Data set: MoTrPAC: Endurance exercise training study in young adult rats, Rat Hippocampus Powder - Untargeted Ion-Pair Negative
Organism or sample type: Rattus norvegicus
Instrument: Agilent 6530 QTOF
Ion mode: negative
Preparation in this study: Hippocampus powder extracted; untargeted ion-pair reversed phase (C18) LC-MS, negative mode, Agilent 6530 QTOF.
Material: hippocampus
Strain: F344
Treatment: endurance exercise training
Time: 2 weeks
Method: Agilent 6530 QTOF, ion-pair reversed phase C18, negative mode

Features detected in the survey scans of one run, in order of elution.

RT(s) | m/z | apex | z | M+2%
836 | 511.015 | 1.1e3 | - | -
837 | 473.219 | 2.9e3 | 1 | -
837 | 834.054 | 2.0e3 | - | -
837 | 744.041 | 1.7e3 | - | -
837 | 841.035 | 1.3e3 | - | -
837 | 783.058 | 1.3e3 | - | -
837 | 858.048 | 1.1e3 | - | -
837 | 426.261 | 1.1e3 | - | -
837 | 997.042 | 9.7e2 | - | -
838 | 890.063 | 1.4e3 | - | -
838 | 1147.058 | 1.3e3 | - | -
838 | 743.019 | 1.2e3 | - | -
838 | 1093.061 | 1.1e3 | - | -
838 | 860.054 | 1.0e3 | - | -
839 | 411.249 | 3.7e3 | - | -
839 | 957.038 | 1.2e3 | - | -
839 | 828.054 | 1.2e3 | - | -
839 | 761.033 | 1.2e3 | - | -
839 | 955.043 | 1.1e3 | - | -
839 | 715.026 | 1.0e3 | - | -
839 | 742.050 | 1.0e3 | - | -
839 | 633.032 | 9.8e2 | - | -
840 | 391.288 | 2.1e3 | - | -
840 | 1041.043 | 1.8e3 | - | -
840 | 1145.050 | 1.4e3 | - | -
840 | 1133.042 | 1.3e3 | - | -
840 | 790.036 | 1.2e3 | - | -
840 | 967.038 | 1.1e3 | - | -
840 | 905.046 | 1.1e3 | - | -
840 | 882.062 | 1.1e3 | - | -
840 | 1172.071 | 1.0e3 | - | -
840 | 775.046 | 1.0e3 | - | -
841 | 1163.046 | 1.9e3 | - | -
841 | 1157.043 | 1.5e3 | - | -
841 | 401.335 | 1.4e3 | - | -
841 | 1057.042 | 1.2e3 | - | -
841 | 1001.046 | 1.2e3 | - | -
841 | 1021.033 | 1.2e3 | - | -
841 | 817.030 | 1.2e3 | - | -
841 | 815.058 | 1.1e3 | - | -
841 | 814.038 | 1.1e3 | - | -
842 | 788.046 | 1.3e3 | - | -
842 | 1180.051 | 1.0e3 | - | -
842 | 897.052 | 1.0e3 | - | -
843 | 1127.053 | 1.7e3 | - | -
843 | 472.254 | 1.7e3 | - | -
843 | 1005.024 | 1.3e3 | - | -
843 | 1174.050 | 1.2e3 | - | -
843 | 912.049 | 1.1e3 | - | -
844 | 1166.693 | 4.0e3 | - | -
844 | 1123.021 | 2.0e3 | - | -
844 | 1038.025 | 1.8e3 | - | -
844 | 112.986 | 1.6e3 | - | -
844 | 1115.057 | 1.5e3 | - | -
844 | 1151.053 | 1.4e3 | - | -
844 | 1098.063 | 1.1e3 | - | -
844 | 556.982 | 9.7e2 | - | -
845 | 1125.047 | 1.8e3 | - | -
845 | 1060.037 | 1.2e3 | - | -
845 | 987.028 | 1.1e3 | - | -
846 | 911.762 | 4.2e3 | - | -
846 | 1131.054 | 2.0e3 | - | -
846 | 1189.054 | 1.9e3 | - | -
846 | 1105.042 | 1.6e3 | - | -
846 | 1091.050 | 1.4e3 | - | -
846 | 1017.045 | 1.4e3 | - | -
846 | 1061.051 | 1.3e3 | - | -
846 | 1051.049 | 1.2e3 | - | -
846 | 1184.067 | 1.1e3 | - | -
847 | 826.786 | 4.1e3 | - | -
847 | 1095.043 | 1.9e3 | - | -
847 | 1097.056 | 1.8e3 | - | -
847 | 1187.060 | 1.8e3 | - | -
847 | 1152.069 | 1.4e3 | - | -
847 | 1029.040 | 1.3e3 | - | -
847 | 977.044 | 1.1e3 | 1 | -
847 | 554.003 | 1.0e3 | - | -
847 | 1178.072 | 1.0e3 | - | -
848 | 1081.716 | 4.4e3 | - | -
848 | 486.875 | 2.4e3 | - | -
848 | 1161.055 | 1.9e3 | - | -
848 | 1197.060 | 1.9e3 | - | -
848 | 1061.027 | 1.7e3 | - | -
848 | 1055.028 | 1.7e3 | - | -
848 | 1093.044 | 1.7e3 | - | -
848 | 1111.056 | 1.6e3 | - | -
848 | 1170.058 | 1.5e3 | - | -
848 | 1099.054 | 1.5e3 | - | -
848 | 449.331 | 1.5e3 | - | -
848 | 929.026 | 1.4e3 | - | -
848 | 1159.062 | 1.4e3 | 1 | -
848 | 1006.048 | 1.4e3 | - | -
848 | 1086.051 | 1.4e3 | - | -
848 | 1194.071 | 1.3e3 | - | -
848 | 1032.053 | 1.3e3 | - | -
848 | 939.014 | 1.2e3 | - | -
848 | 973.034 | 1.1e3 | - | -
848 | 574.297 | 1.1e3 | - | -
848 | 1168.069 | 9.8e2 | - | -
848 | 961.024 | 9.7e2 | - | -
849 | 1171.044 | 1.8e3 | - | -
849 | 1119.034 | 1.8e3 | - | -
849 | 1174.065 | 1.6e3 | - | -
849 | 1017.024 | 1.5e3 | - | -
849 | 1022.048 | 1.5e3 | - | -
850 | 656.831 | 3.5e3 | - | -
850 | 1123.027 | 1.9e3 | - | -
850 | 1081.047 | 1.9e3 | - | -
850 | 1165.049 | 1.7e3 | - | -
850 | 1065.033 | 1.6e3 | - | -
850 | 1101.047 | 1.6e3 | - | -
850 | 1059.034 | 1.5e3 | - | -
850 | 1043.041 | 1.5e3 | - | -
850 | 1054.055 | 1.4e3 | - | -
850 | 1064.044 | 1.4e3 | - | -
850 | 1074.049 | 1.4e3 | - | -
850 | 1016.052 | 1.4e3 | - | -
850 | 1078.057 | 1.3e3 | - | -
850 | 997.026 | 1.2e3 | - | -
850 | 407.265 | 1.1e3 | - | -
850 | 389.997 | 1.0e3 | - | -
851 | 1081.701 | 4.2e3 | - | -
851 | 1178.044 | 2.1e3 | - | -
851 | 1117.036 | 2.1e3 | - | -
851 | 1191.040 | 1.9e3 | - | -
851 | 1155.044 | 1.8e3 | 1 | -
851 | 1076.062 | 1.8e3 | - | -
851 | 1089.034 | 1.7e3 | - | -
851 | 1159.039 | 1.7e3 | - | -
851 | 1121.043 | 1.6e3 | - | -
851 | 1011.030 | 1.6e3 | - | -
851 | 1049.039 | 1.5e3 | - | -
851 | 907.019 | 1.1e3 | - | -
851 | 965.034 | 1.1e3 | - | -
851 | 926.037 | 1.0e3 | - | -
851 | 595.987 | 1.0e3 | - | -
852 | 401.892 | 2.8e3 | - | -
852 | 1143.037 | 2.1e3 | - | -
852 | 1113.042 | 1.8e3 | - | -
852 | 1109.050 | 1.7e3 | - | -
852 | 1067.031 | 1.6e3 | - | -
852 | 1045.040 | 1.5e3 | - | -
852 | 1079.040 | 1.4e3 | - | -
852 | 1035.035 | 1.4e3 | - | -
852 | 1058.045 | 1.4e3 | - | -
852 | 999.014 | 1.3e3 | - | -
852 | 498.291 | 1.3e3 | - | -
852 | 1010.041 | 1.2e3 | - | -
852 | 1019.037 | 1.2e3 | - | -
852 | 991.024 | 1.2e3 | - | -
852 | 1014.043 | 1.1e3 | - | -
852 | 1030.038 | 1.1e3 | - | -
852 | 927.019 | 1.1e3 | - | -
852 | 943.020 | 1.1e3 | - | -
852 | 935.022 | 1.0e3 | - | -
852 | 957.015 | 1.0e3 | - | -
853 | 1181.047 | 2.1e3 | - | -
853 | 1139.039 | 1.9e3 | - | -
853 | 1069.032 | 1.7e3 | 1 | -
853 | 1057.027 | 1.4e3 | - | -
853 | 986.035 | 1.2e3 | - | -
853 | 947.024 | 9.7e2 | - | -
854 | 471.255 | 4.2e3 | - | -
854 | 1166.677 | 3.9e3 | - | -
854 | 953.023 | 2.3e3 | - | -
854 | 1179.045 | 2.1e3 | - | -
854 | 1151.030 | 2.0e3 | - | -
854 | 1087.040 | 2.0e3 | - | -
854 | 494.282 | 1.8e3 | - | -
854 | 1129.032 | 1.8e3 | - | -
854 | 1192.043 | 1.5e3 | - | -
854 | 1031.024 | 1.4e3 | - | -
854 | 1050.042 | 1.4e3 | - | -
854 | 1002.038 | 1.4e3 | - | -
854 | 1020.040 | 1.3e3 | - | -
854 | 909.337 | 1.3e3 | - | -
854 | 1013.019 | 1.2e3 | - | -
854 | 995.030 | 1.2e3 | - | -
855 | 741.798 | 4.1e3 | - | -
855 | 467.283 | 3.6e3 | - | -
855 | 717.403 | 2.9e3 | - | -
855 | 739.384 | 2.9e3 | 1 | -
855 | 1167.029 | 2.4e3 | - | -
855 | 824.361 | 2.0e3 | - | -
855 | 1185.037 | 2.0e3 | 1 | 97
855 | 1145.037 | 1.8e3 | 1 | 98
855 | 1086.040 | 1.8e3 | - | -
855 | 1093.026 | 1.7e3 | - | -
855 | 1095.023 | 1.6e3 | - | -
855 | 1164.044 | 1.6e3 | - | -
855 | 1087.021 | 1.5e3 | - | -
855 | 1047.029 | 1.5e3 | - | -
855 | 1012.028 | 1.5e3 | - | -
855 | 1019.019 | 1.4e3 | - | -
855 | 1074.038 | 1.4e3 | - | -
855 | 1015.026 | 1.3e3 | - | -
855 | 975.013 | 1.1e3 | - | -
856 | 1161.023 | 2.4e3 | - | -
856 | 1157.040 | 2.0e3 | 1 | -
856 | 1195.036 | 2.0e3 | - | -
